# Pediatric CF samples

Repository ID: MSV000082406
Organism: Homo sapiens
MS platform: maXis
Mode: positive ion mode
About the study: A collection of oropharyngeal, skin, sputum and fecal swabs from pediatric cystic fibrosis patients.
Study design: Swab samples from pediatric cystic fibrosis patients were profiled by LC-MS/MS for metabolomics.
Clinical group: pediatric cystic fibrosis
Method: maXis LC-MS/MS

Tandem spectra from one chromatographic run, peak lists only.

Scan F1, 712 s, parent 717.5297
715.5385	35
714.5453	21
713.5151	13
472.3718	8
457.3622	8
429.2434	9
411.3596	9
406.2702	10
403.2467	24
397.3090	8
365.1410	8
309.2761	28
307.2822	17
307.2611	16
283.2612	100
265.2227	10
221.2233	8
217.1217	8
213.2224	8
186.1195	12
173.1303	13
167.1091	17
158.1030	11
148.1198	8
138.0624	8
134.0887	12
111.0770	8
109.0657	8

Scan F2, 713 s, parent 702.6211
700.5565	3
699.5583	7
699.4838	4
434.3447	2
423.3297	2
415.2456	3
403.2474	2
365.1342	14
361.2500	3
361.2258	2
323.1523	3
311.2799	7
310.3297	2
310.2799	18
309.2759	100
293.1247	2
285.2185	2
280.1624	3
237.1450	2
227.1711	3
226.9482	3
207.2036	3
184.0802	2
155.1391	2
133.1006	2
133.0829	4
126.1006	2
121.0690	2

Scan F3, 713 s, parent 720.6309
718.5385	11
717.5096	11
465.3724	6
405.2236	7
397.4045	5
359.0906	4
338.1043	6
325.2691	6
325.2030	4
309.2757	5
309.2374	4
307.2646	9
295.2240	6
284.2635	15
283.2612	100
272.1559	5
239.1497	6
233.1955	4
228.1823	5
217.1146	6
209.1212	5
184.2172	5
137.1306	4
135.1184	4
133.0859	5
128.1151	4
125.0906	4
119.0829	12

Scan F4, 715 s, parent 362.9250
361.2261	10
243.1322	8
226.9503	6
209.1124	6
164.0786	29
163.0754	64
159.9723	8
158.9628	18
149.1027	6
119.0873	6
105.0316	100
95.0834	5

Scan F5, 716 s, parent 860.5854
860.5907	9
858.7314	13
858.6021	10
857.7323	11
857.6788	11
857.6262	13
853.5965	6
794.6171	13
793.5959	58
792.8971	7
792.5933	100
732.6435	7
663.6086	6
621.4136	8
549.4240	8
440.2914	6
411.2667	10
408.2603	8
313.1965	7
301.2554	7
245.1842	8
239.1458	7
186.1260	12
161.0977	7
151.1130	6
143.1047	6
123.0834	7
81.0701	6

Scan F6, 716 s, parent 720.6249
718.5983	13
718.5571	10
717.5154	10
717.4777	9
497.9715	10
405.2800	9
405.2196	14
337.0978	9
325.2661	12
319.2263	11
310.2849	8
309.2767	8
307.2622	11
284.3054	7
284.2668	26
283.2619	100
283.1550	7
281.2520	8
275.2025	7
223.1316	9
193.1278	7
184.8881	9
153.0905	10
147.1179	7
137.0981	10
124.0490	7
109.0330	10
90.9744	7

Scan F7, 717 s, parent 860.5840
858.8898	6
858.6610	7
858.6085	8
857.6080	7
794.6012	20
793.5896	52
792.5960	100
662.6016	7
565.4280	7
554.8745	6
547.4017	8
497.3371	6
496.8269	7
447.2940	6
438.7793	7
425.3744	7
302.2066	10
283.2564	7
233.1725	6
231.0070	6
199.1553	7
177.1264	6
155.1095	6
137.1121	7
135.1143	7
127.1109	7
117.0909	12
101.0567	6

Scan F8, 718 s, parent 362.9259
361.2137	7
361.1522	6
344.9418	5
320.1530	4
263.0888	6
243.0970	6
236.9887	6
228.9556	8
227.1275	5
221.1098	6
209.1198	8
193.1235	6
164.0791	27
163.0750	89
106.0350	16
105.0330	100
90.9768	13

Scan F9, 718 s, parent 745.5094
745.5082	100
743.5688	59
742.5777	28
737.4925	58
680.4780	22
679.4587	39
621.4136	53
563.3694	26
505.3393	62
448.2928	31
447.2920	47
438.2903	23
409.2597	39
389.2442	45
380.2437	37
309.2781	32
302.2041	36
293.2112	23
291.2122	30
244.1676	24
233.1721	59
215.1442	55
186.1239	31
175.1292	47
157.1229	23
157.0982	25
117.0939	31
115.0765	28

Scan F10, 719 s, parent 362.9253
360.3412	12
323.1721	20
296.9027	12
243.0994	56
164.0787	36
163.0735	100
163.0434	11
105.0328	88
90.9777	20

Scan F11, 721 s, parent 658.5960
655.5306	8
649.4196	3
526.3447	3
511.4164	5
399.3054	3
392.3575	3
375.2547	3
374.2313	5
373.2317	15
372.2577	4
371.2584	6
361.2334	14
345.2390	7
337.1234	3
315.1995	3
310.2835	22
309.9505	3
309.2769	100
267.1526	3
261.1443	3
249.1403	4
249.0738	4
224.1637	3
166.1027	3
157.1204	3
121.1018	9
115.0751	3
109.1023	3

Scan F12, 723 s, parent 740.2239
738.5261	32
737.6475	20
737.5956	19
737.5033	37
679.4601	35
621.4164	33
564.3756	21
563.3824	30
525.3562	19
505.3309	57
467.8131	22
465.3419	20
456.8182	19
447.2961	24
390.2583	24
389.2465	21
349.2524	18
343.2477	22
292.2199	18
273.1929	19
233.1748	96
215.1393	24
186.1226	26
175.1310	100
157.1231	50
118.0948	18
117.0910	97
115.0777	18

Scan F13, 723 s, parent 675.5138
675.5052	29
673.4993	28
672.5557	7
671.5065	4
629.4551	4
563.4055	5
530.4298	3
525.3430	3
496.3297	3
395.2524	5
389.2337	7
387.2439	5
366.1324	6
365.1341	100
361.2424	8
359.2170	3
337.1029	52
333.1629	4
325.2733	3
284.2653	7
283.2614	44
281.2401	3
269.1788	3
179.1013	4
175.1387	3
163.0751	5
105.0727	3
99.0816	3

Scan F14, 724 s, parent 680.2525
678.5822	3
678.5148	2
677.6118	2
677.5574	2
676.5021	1
645.4700	1
614.5107	1
505.3280	1
399.2157	2
397.2837	3
396.2572	2
395.2581	3
368.1428	3
367.1410	5
366.1393	14
365.3124	2
365.1343	100
364.9399	1
338.1057	10
337.1054	36
284.2649	8
283.2621	10
279.1573	2
227.1991	1
215.1440	2
158.9634	2
132.9924	1
109.0616	1

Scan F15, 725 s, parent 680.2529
678.5810	3
677.5649	3
447.2870	1
399.2060	2
398.2759	2
397.2667	6
395.2536	4
367.1400	3
366.1377	18
365.1343	100
365.0516	2
343.2196	3
338.1071	11
337.2411	2
337.1035	43
295.1508	2
284.2646	4
283.2649	13
243.0986	3
226.9482	2
223.1261	2
209.1138	2
207.1381	2
195.0946	2
175.1116	1
151.1151	2
125.0959	2
123.0819	2

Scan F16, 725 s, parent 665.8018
663.5515	100
621.4097	6
619.3967	4
563.3815	6
557.4046	4
554.3769	4
512.4128	4
511.4099	10
503.3167	4
447.2851	6
387.2378	5
366.1397	5
365.1343	11
349.2616	5
331.7277	5
325.2028	6
321.2010	4
301.2014	4
293.1689	5
247.8264	4
233.1690	4
216.1469	4
175.1343	17
166.1268	4
157.1227	13
137.0984	5
127.0761	4
117.0883	5

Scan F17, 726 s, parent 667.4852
665.5486	59
664.5598	100
648.4298	15
631.9024	9
621.4194	15
610.5418	11
563.3791	11
561.3602	9
512.4055	13
511.4091	22
505.3283	21
503.3126	21
496.3131	16
457.2932	13
445.2758	9
385.2353	38
383.2320	9
372.2481	9
365.1335	29
325.1974	14
322.2263	11
313.2075	12
293.1697	12
217.1583	13
207.1373	11
175.1318	9
115.0769	13
80.0579	10

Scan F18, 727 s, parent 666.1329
664.5602	38
663.5536	100
621.4156	11
616.4999	5
563.3788	8
561.3521	6
525.3414	5
511.4090	5
505.3382	9
496.8248	6
447.2976	11
389.2516	5
385.2305	5
383.2199	5
366.1410	9
365.1338	10
325.1946	5
309.2300	5
291.2161	9
233.1742	15
231.1639	5
226.9517	7
186.1241	13
175.1317	10
117.0908	8
115.0767	6
99.0810	6
87.0418	5

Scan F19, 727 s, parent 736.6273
736.6244	52
734.6343	22
734.5927	18
733.6665	10
733.6066	15
733.5430	12
679.4443	23
658.5408	9
520.3922	9
467.3643	11
453.3048	14
439.3111	9
431.2620	9
379.2502	12
367.2564	10
349.2540	9
337.1060	10
311.2777	12
297.2865	17
284.2664	15
283.2594	31
265.1400	9
255.2298	100
233.1672	21
191.1119	9
133.0884	13
117.0893	21
99.0880	11

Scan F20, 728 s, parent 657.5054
657.5085	31
655.5009	7
654.5600	5
612.4874	4
587.4706	4
475.2945	3
429.2781	4
374.2394	7
373.2296	17
371.2202	4
361.2400	4
359.2196	8
345.2376	17
340.1754	4
337.9494	4
316.1600	4
315.1590	9
312.1801	4
310.2848	18
309.2785	100
271.2520	3
256.9055	4
195.1019	4
177.1040	4
157.0980	4
153.1192	4
152.1147	5
124.1432	3

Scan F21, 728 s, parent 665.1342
663.5508	100
663.4359	8
621.4210	17
619.3978	7
563.3763	8
541.3870	7
511.4207	13
505.3311	18
503.3135	9
447.2906	20
389.2442	9
367.2589	7
365.1328	16
349.2580	9
331.2164	6
321.2393	7
293.2112	8
289.1967	7
234.1828	8
233.1716	15
227.1384	7
215.1424	7
197.1120	7
175.1308	10
157.1212	21
157.1037	10
119.0884	6
117.0949	10

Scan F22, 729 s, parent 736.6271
736.6277	33
734.6539	18
734.6003	26
733.5984	19
733.5294	10
674.4995	13
563.3783	11
561.3669	10
476.3338	9
415.3047	11
407.3040	9
401.3048	10
298.2879	9
297.2753	30
291.2163	11
283.2617	43
267.1570	9
256.2280	13
255.2284	100
244.1586	9
233.1730	23
226.9521	10
219.1756	11
206.1395	9
183.1007	14
175.1303	27
166.1275	21
115.0750	13

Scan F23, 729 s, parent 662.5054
659.5134	32
622.4147	12
621.4197	12
563.3635	23
561.3606	12
559.3442	11
505.3342	28
447.2957	28
445.2788	22
400.2541	11
389.2434	15
371.2475	14
361.2335	24
331.2027	10
311.2889	15
310.2811	36
309.2796	100
291.2151	41
273.1924	12
233.1698	17
231.1586	17
215.1411	10
185.1083	13
175.1325	34
157.1209	25
117.0901	21
115.0774	21
99.0403	16

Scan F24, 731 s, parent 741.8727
739.6063	100
739.5483	18
738.6343	28
738.5154	20
737.4980	17
680.4652	16
679.4610	25
621.4107	31
563.3751	27
505.3358	28
503.3127	18
496.3281	19
495.8366	19
467.8065	19
467.3083	18
447.2932	32
389.2516	47
349.2516	13
305.8689	18
302.2122	19
256.2336	16
255.1543	13
234.1790	16
233.1755	23
175.1342	73
157.1244	20
117.0898	50
99.0817	32

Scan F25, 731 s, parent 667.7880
667.7830	100
665.5477	36
664.5572	37
661.4498	20
621.4127	45
619.4045	25
563.3707	43
525.3535	25
512.4128	24
511.4019	25
506.3311	21
505.3370	44
496.3197	30
467.3046	29
447.2919	88
438.7971	25
438.2859	40
409.2652	26
389.2473	35
380.2389	22
366.1404	18
365.1268	22
331.2171	26
325.2027	21
233.1728	31
216.9189	19
175.1331	45
117.0887	31

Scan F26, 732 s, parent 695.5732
695.5773	100
693.5759	17
692.5820	12
692.1437	9
679.4634	7
670.4376	9
662.4573	8
660.4656	7
631.4760	9
503.3433	9
411.2427	13
391.3094	8
387.2435	9
385.2369	13
296.9930	13
284.2649	9
258.1599	8
256.2335	20
255.2279	37
239.1738	8
233.1744	13
231.1541	8
200.8768	8
200.0972	8
158.9684	10
149.1328	11
112.0887	7
102.0259	7

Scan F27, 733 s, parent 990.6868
990.6818	44
988.7076	27
988.2109	50
987.7107	100
987.2100	38
986.7288	9
911.6275	11
853.5948	18
795.5417	13
738.5056	9
737.4968	13
680.4619	14
679.4525	13
621.4182	26
563.3821	24
448.3207	9
447.2938	12
389.2550	10
331.2264	9
273.1845	11
255.1593	9
244.1626	16
236.1669	11
233.1747	31
215.1454	13
186.1196	10
117.0909	41
99.0795	14

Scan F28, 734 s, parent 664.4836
622.4208	26
621.4177	67
563.3759	53
554.3759	33
525.8449	27
506.3412	19
505.3305	65
467.3120	20
448.2947	49
447.2879	68
438.2885	24
409.2642	38
407.2994	25
389.2514	59
380.2428	32
365.1335	23
331.2083	42
313.1992	20
291.2159	28
273.1854	21
233.1734	100
215.1626	22
215.1458	20
186.1237	83
175.1328	68
157.1236	20
117.0910	92
115.0732	17

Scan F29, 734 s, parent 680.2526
678.5782	1
677.5741	3
677.4856	2
676.5236	3
665.6129	1
642.5889	1
367.1372	5
366.2013	2
366.1383	28
365.1345	100
363.2555	1
345.2401	4
343.2115	1
341.2008	2
338.1059	9
337.2420	1
337.1042	46
305.2176	1
284.2675	4
283.2632	8
277.1732	1
239.2568	1
233.1621	1
226.9525	2
215.1387	1
207.1323	2
195.1367	1
109.1026	2

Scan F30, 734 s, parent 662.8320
659.5129	14
621.4135	41
563.3815	44
561.3552	15
506.3354	24
505.3375	46
503.3189	20
467.3143	17
448.3057	17
447.2868	67
445.2708	17
409.2675	18
389.2473	30
380.2477	14
369.2452	13
311.2849	18
310.2809	19
309.2805	27
291.2153	22
233.1746	64
215.1600	24
215.1418	32
186.1256	14
175.1316	100
157.1236	39
118.0937	15
117.0920	47
115.0756	21
